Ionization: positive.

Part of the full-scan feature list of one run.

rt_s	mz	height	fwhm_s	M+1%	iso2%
42	410.918	1.2e2	3	-	-
42	270.947	9.9e1	4	-	-
43	223.986	5.5e2	4	-	-
43	182.959	5.1e2	4	-	-
43	640.874	4.9e2	4	-	-
43	638.874	4.0e2	4	-	-
43	200.971	3.6e2	4	-	-
43	639.877	3.6e2	4	-	-
43	641.869	3.5e2	4	-	-
43	671.826	3.3e2	3	59	42
43	112.005	3.1e2	5	-	-
43	111.008	3.1e2	5	-	-
43	642.867	2.6e2	4	-	-
43	670.828	2.5e2	3	-	-
43	225.986	2.4e2	3	-	-
43	413.880	2.3e2	4	-	-
43	184.960	2.0e2	4	19	-
43	384.925	2.0e2	4	-	-
43	268.945	1.9e2	4	-	-
43	183.963	1.7e2	4	-	-
43	299.902	1.3e2	3	-	-
43	612.881	1.1e2	4	-	-
43	444.829	1.0e2	4	-	-
43	415.875	1.0e2	5	-	-
43	109.997	8.1e2	3	-	-
43	669.824	3.0e2	5	-	-
43	254.939	2.9e2	4	29	21
43	140.961	2.7e2	5	-	-
43	382.921	2.5e2	4	-	-
43	224.990	2.0e2	4	-	-
43	383.925	1.7e2	4	-	-
43	643.861	1.7e2	4	-	-
43	201.975	1.1e2	4	-	-
43	385.914	1.1e2	3	-	-
43	112.967	1.1e2	4	-	-
43	702.784	9.6e1	2	-	-
44	213.913	3.4e2	4	26	23
44	114.986	1.8e2	5	-	-
44	202.970	1.3e2	4	-	-
44	414.883	1.2e2	4	-	-
44	231.926	1.2e2	3	-	-
44	526.894	1.1e2	3	-	-
44	128.020	1.3e2	5	-	-
46	320.861	1.1e3	2	-	-
46	322.863	4.9e2	2	-	-
46	542.722	7.2e2	3	-	-
47	458.764	5.6e2	3	-	-
47	544.722	3.8e2	3	-	-
47	460.761	2.7e2	3	-	-
47	274.871	1.7e2	3	-	-
47	442.790	1.2e2	3	-	-
47	632.641	4.3e2	3	-	-
47	464.723	3.2e2	2	-	-
47	548.682	2.8e2	3	-	-
47	382.760	2.8e2	2	-	-
47	634.638	2.6e2	2	-	-
47	718.602	2.6e2	3	-	-
47	886.511	1.5e2	2	-	-
47	890.487	1.5e2	2	-	-
47	720.594	9.4e1	3	-	-
48	290.842	2.7e3	3	-	-
48	206.878	1.7e3	2	-	-
48	122.921	1.0e3	4	-	-
48	292.844	9.0e2	3	-	-
48	208.883	5.0e2	3	-	-
48	124.923	2.1e2	3	-	-
48	784.579	1.1e2	3	-	-
48	526.744	1.1e2	3	-	-
48	792.541	1.0e2	2	-	-
49	208.970	7.6e2	2	-	-
49	112.895	5.0e2	2	-	-
50	185.031	5.8e2	3	-	-
50	171.016	2.9e2	2	-	-
50	340.798	1.4e2	2	-	-
50	296.064	1.1e2	3	-	-
50	174.893	1.8e2	4	-	-
50	105.111	9.1e1	3	-	-
51	186.017	2.9e2	3	-	-
51	258.109	1.7e2	3	-	-
51	310.823	1.2e2	4	-	-
51	305.133	9.3e1	4	-	-
51	130.044	5.7e2	4	-	-
51	102.053	2.1e2	3	-	-
52	215.016	3.1e2	3	-	-
52	104.068	2.5e2	2	-	-
52	147.074	4.3e2	4	-	-
53	219.025	1.6e2	6	-	-
53	455.107	1.1e3	3	-	-
53	138.054	2.6e2	3	-	-
54	294.064	1.5e2	2	-	-
54	265.015	9.3e1	6	-	-
55	116.066	4.9e2	3	-	-
55	543.122	9.2e2	3	23	14
55	490.173	4.6e2	4	16	-
55	705.174	2.5e2	3	-	-
55	161.090	2.0e2	3	-	-
56	348.064	1.1e3	3	15	-
56	276.116	5.0e2	4	-	-
56	325.108	4.9e2	2	-	-
56	335.062	4.6e2	2	-	-
56	127.037	2.3e2	4	-	-
56	503.202	2.2e2	3	-	-
56	123.055	1.7e2	2	-	-
56	145.050	1.4e2	3	-	-
56	484.108	1.4e2	3	-	-
56	163.059	9.9e1	3	-	-
56	325.035	9.3e1	4	-	-
56	476.160	9.2e1	5	-	-
56	1065.307	1.9e2	4	-	-
56	1407.396	1.3e2	2	-	-
56	514.117	9.2e1	4	-	-
57	381.059	3.6e3	10	-	-
57	382.076	9.3e2	9	-	-
57	383.076	7.1e2	8	16	-
57	365.100	2.8e2	6	-	-
57	643.161	1.3e2	4	-	-
57	613.147	1.1e2	4	-	-
57	263.012	6.9e2	14	9	-
57	723.188	4.4e2	4	32	-
57	460.197	3.1e2	4	21	-
57	1201.229	9.1e1	2	-	-
58	118.085	2.7e2	4	7	-
58	859.106	1.4e2	7	-	-
59	242.987	5.1e2	2	-	-
59	277.030	2.8e2	8	11	-
61	516.998	1.8e2	8	17	-
67	277.033	1.1e2	4	-	-
74	276.117	1.3e2	4	-	-
78	277.102	1.2e2	2	-	-
78	514.118	9.1e1	4	-	-
79	118.084	2.5e2	3	6	-
80	348.061	1.3e3	2	-	-
80	349.068	2.0e2	3	-	-
80	136.061	9.2e1	3	-	-
80	364.061	1.3e2	3	-	-
80	161.090	1.3e2	4	-	-
86	150.057	1.7e2	7	9	-
86	133.031	1.0e2	5	-	-
90	242.989	2.7e2	4	-	-
90	169.012	2.3e2	5	-	-
92	129.016	3.2e2	5	6	-
92	393.979	2.7e2	6	21	-
92	437.971	2.6e2	4	-	-
92	139.000	2.5e2	5	-	-
92	438.977	2.3e2	4	-	-
92	409.017	1.1e2	5	-	-
92	230.989	1.1e2	4	-	-
92	157.013	9.7e1	5	-	-
92	111.007	9.6e1	6	-	-
94	337.086	2.3e2	5	-	-
109	123.041	4.3e2	4	-	-
109	130.050	1.1e2	3	11	-
109	645.158	1.1e2	3	-	-
109	322.079	6.2e2	3	34	-
109	644.166	1.9e2	3	-	-
109	514.117	1.5e2	3	-	-
110	332.132	2.1e2	2	-	-
111	229.155	9.2e1	8	-	-
111	113.034	9.3e1	4	-	-
113	613.149	7.4e2	3	27	15
113	182.074	7.2e2	4	-	-
113	307.074	5.7e2	4	29	-
113	165.050	5.0e2	9	-	-
113	136.073	3.1e2	5	11	-
113	484.109	1.9e2	4	-	-
113	308.080	1.6e2	4	-	-
114	346.049	2.2e2	3	-	-
114	101.022	1.6e2	5	-	-
114	147.042	1.3e2	4	-	-
114	355.073	1.0e2	3	-	-
114	346.054	2.1e2	5	-	-
118	132.098	4.3e2	4	-	-
118	348.066	4.0e2	4	14	-
119	269.106	4.6e2	4	-	-
119	136.059	4.3e2	3	-	-
123	132.095	6.1e2	3	-	-
123	284.096	1.3e2	4	-	-
123	152.055	2.2e2	4	-	-
127	346.109	1.5e2	3	19	-
130	229.153	1.4e2	5	-	-
153	120.072	7.3e2	2	-	-
153	167.089	1.8e2	3	10	-
153	121.084	1.6e2	3	-	-
153	131.049	9.8e1	3	-	-
155	137.059	9.6e1	2	-	-
156	434.156	1.3e2	4	27	-
157	368.093	1.2e2	2	-	-
159	203.137	1.0e2	2	-	-
161	281.148	1.6e2	4	-	-
162	220.113	5.2e2	2	-	-
163	404.144	2.2e2	4	-	-
163	308.088	2.0e2	2	-	-
164	219.131	2.5e2	3	-	-
171	203.137	1.8e2	3	12	-
171	233.148	1.6e2	3	-	-
176	474.165	6.8e2	3	24	5
182	298.099	1.2e2	3	-	-
184	501.118	2.4e2	2	21	-
186	229.155	1.3e2	4	-	-
187	235.143	2.5e2	3	-	-
189	448.188	8.2e2	4	27	-
192	189.072	2.0e2	4	-	-
193	206.100	9.1e1	3	-	-
194	593.186	1.3e2	4	-	-
194	307.166	2.0e2	4	21	-
201	757.209	1.5e2	3	33	-
201	231.167	3.0e2	3	-	-
205	599.158	9.1e1	5	-	-
208	787.214	1.7e2	2	28	-
211	611.150	2.7e2	3	23	-
213	117.090	1.1e2	3	-	-
213	703.193	1.1e2	3	-	-
214	743.191	1.0e2	3	-	-
214	457.109	9.6e1	4	-	-
214	334.034	9.1e1	3	-	-
215	438.185	3.3e2	3	-	-
217	582.144	3.1e3	4	24	-
217	1161.277	6.7e2	3	56	-
217	1742.409	2.1e2	2	48	-
217	613.131	1.5e2	4	-	-
217	1214.194	9.2e1	3	118	-
217	563.131	2.6e2	4	-	-
217	580.133	2.5e2	4	-	-
217	579.126	1.6e2	5	-	-
217	608.101	1.0e2	3	34	-
218	436.168	1.4e2	6	-	-
218	438.184	3.4e2	3	-	-
219	177.056	1.1e2	4	-	-
220	467.119	1.5e2	4	-	-
221	449.102	1.7e2	4	-	-
223	401.153	1.3e2	4	-	-
223	773.201	1.0e2	3	-	-
226	408.175	3.5e2	3	-	-
227	595.157	4.2e2	3	35	-
228	265.153	9.3e1	4	-	-
229	582.144	2.9e3	7	25	5
229	563.132	2.6e2	6	-	-
229	1741.419	1.7e2	2	-	-
229	580.134	2.3e2	7	-	-
231	406.162	2.0e2	12	23	-
231	727.202	1.5e2	2	36	-
231	408.176	4.0e2	4	22	-
232	1161.277	5.1e2	3	53	-
232	613.132	1.8e2	6	-	-
232	563.127	2.9e2	4	34	-
232	245.185	2.4e2	3	-	-
232	1741.411	1.7e2	3	78	-
232	579.127	1.6e2	7	-	-
233	1145.282	2.9e2	2	61	-
234	566.149	2.9e3	3	24	-
234	547.140	3.5e2	3	26	-
234	1129.289	1.8e2	2	-	-
234	1710.409	9.9e1	3	-	-
236	612.156	4.7e3	3	22	5
236	449.102	5.6e2	3	-	-
236	1831.443	1.8e2	3	95	-
236	1221.300	4.7e2	2	-	-
236	610.143	2.9e2	4	-	-
236	609.137	2.0e2	4	-	-
236	1274.210	1.0e2	4	114	-
237	643.145	1.7e2	4	-	-
237	664.063	1.5e2	5	-	-
237	665.071	1.3e2	4	34	-
237	515.136	1.1e2	4	-	-
239	422.156	1.7e2	2	-	-
240	291.171	1.0e2	4	-	-
240	595.156	6.6e2	3	35	10
240	582.151	1.2e2	6	-	-
242	209.153	1.6e2	3	-	-
242	337.053	2.7e2	5	25	-
243	653.301	1.9e2	3	-	-
244	245.184	2.3e2	3	-	-
244	566.150	2.4e3	3	26	4
245	547.136	2.3e2	2	-	-
246	727.202	2.6e2	4	32	-
246	787.219	1.7e2	3	-	-
246	340.068	9.1e2	2	-	-
246	1068.099	1.3e2	2	92	-
246	1407.166	1.1e2	2	-	-
247	434.014	9.2e1	4	-	-
247	450.106	8.9e2	4	24	-
248	431.092	1.3e2	3	-	-
248	448.097	1.8e2	3	-	-
249	773.182	3.1e2	3	39	-
250	566.149	3.4e3	4	23	5
250	547.136	4.9e2	3	-	-
250	1129.289	2.4e2	3	-	-
250	1694.435	1.6e2	3	-	-
251	1182.204	9.4e1	4	-	-
256	236.178	5.3e2	2	-	-
258	596.160	4.8e3	4	22	5
258	433.108	6.4e2	3	24	-
258	648.075	1.5e2	6	-	-
258	1242.227	1.5e2	3	103	45
258	649.075	1.6e2	5	-	-
258	648.065	1.6e2	4	-	-
258	1783.454	9.2e1	3	-	-
261	481.219	2.0e2	3	-	-
263	741.193	1.1e2	3	-	-
264	758.186	5.9e3	3	23	5
264	565.148	4.0e2	3	30	9
264	1513.368	2.5e2	2	-	-
264	1515.370	1.0e2	2	36	-
264	755.174	1.2e2	3	-	-
265	1543.382	1.1e2	2	-	-
265	482.231	5.9e2	3	21	8
266	787.193	6.5e3	3	35	10
266	626.172	4.6e3	3	22	5
266	463.119	3.1e2	3	25	-
266	1411.366	1.5e2	3	63	-
266	625.761	9.9e1	2	-	-
266	678.078	1.2e2	4	-	-
266	819.184	9.2e1	4	46	-
268	480.216	6.6e2	3	-	-
269	579.165	1.6e2	5	31	-
270	482.233	4.7e2	3	28	-
271	771.201	1.4e2	3	53	17
271	801.213	9.8e1	2	-	-
272	683.136	9.3e2	3	29	9
272	653.126	1.3e2	3	-	-
273	279.168	1.1e2	3	-	-
274	433.106	1.0e3	3	24	-
276	758.191	2.2e2	3	25	-
276	787.197	3.6e2	3	-	-
280	503.183	9.8e2	3	33	-
280	339.066	4.6e2	3	24	-
280	311.126	2.9e2	3	-	-
280	341.136	2.4e2	3	-	-
280	323.126	2.4e2	3	-	-
280	669.159	1.5e2	3	-	-
280	538.218	1.4e2	3	27	-
280	593.142	3.8e2	3	30	-
281	757.186	1.5e3	4	38	-
281	787.197	3.0e2	3	39	20
282	331.153	1.6e2	3	26	-
282	147.043	1.6e2	5	-	-
284	463.117	8.8e2	3	27	-
285	449.101	7.5e2	3	24	-
286	339.070	2.6e2	4	-	-
287	479.111	2.7e2	4	-	-
287	321.059	2.6e2	4	-	-
290	758.349	1.2e2	3	-	-
291	802.216	3.5e3	3	26	6
292	742.193	3.7e3	4	25	6
292	1542.404	9.6e1	4	43	21
293	772.202	5.5e3	4	22	5
293	331.075	9.1e2	3	-	-
293	493.126	9.1e2	3	26	-
293	1511.392	1.1e2	3	72	-
293	775.210	1.0e2	5	-	-
293	332.086	1.9e2	3	-	-
295	655.177	6.6e2	3	29	-
295	385.123	1.6e2	3	17	-
296	509.124	1.2e2	3	-	-
296	301.071	1.2e2	4	-	-
298	515.147	4.3e2	3	31	-
300	671.183	1.2e2	6	-	-
301	569.313	1.1e2	2	-	-
302	594.265	1.1e2	11	-	-
303	639.179	2.7e3	3	29	9
303	594.258	1.0e2	8	-	-
304	609.175	2.4e2	3	28	11
306	509.126	1.3e2	2	-	-
306	577.145	1.5e3	3	29	8
307	625.168	7.6e2	3	30	7
307	626.168	2.4e2	4	22	-
308	741.191	1.9e3	3	39	11
308	317.026	3.0e2	4	-	-
309	787.205	1.4e2	5	-	-
309	801.209	2.4e2	3	45	-
309	787.192	1.4e2	4	-	-
311	771.201	1.4e3	4	37	11
311	639.181	1.4e2	3	-	-
313	433.112	1.1e2	2	-	-
315	353.081	7.0e2	3	18	-
316	859.178	5.3e2	3	40	15
318	1039.175	9.3e1	3	-	-
319	493.102	4.8e3	2	-	-
319	985.247	2.8e3	3	45	16
319	495.137	4.9e2	4	19	-
319	492.120	1.7e2	4	-	-
319	331.079	1.5e2	4	-	-
319	522.240	1.1e2	5	-	-
320	463.116	8.7e2	4	28	-
320	214.178	3.0e2	3	-	-
320	829.173	1.1e2	5	-	-
322	195.136	9.7e1	3	-	-
324	835.255	9.3e1	3	-	-
329	659.190	2.0e2	3	33	-
331	831.220	1.1e3	3	41	-
331	744.199	1.3e2	3	-	-
332	493.127	9.2e2	3	32	7
332	331.080	1.2e2	4	-	-
333	689.197	1.3e3	3	34	9
333	719.207	1.2e3	3	37	11
333	515.147	3.9e2	3	27	-
335	801.216	1.8e2	4	37	-
335	433.237	9.7e1	4	-	-
336	158.962	1.0e2	71	-	-
339	659.189	3.0e2	3	-	-
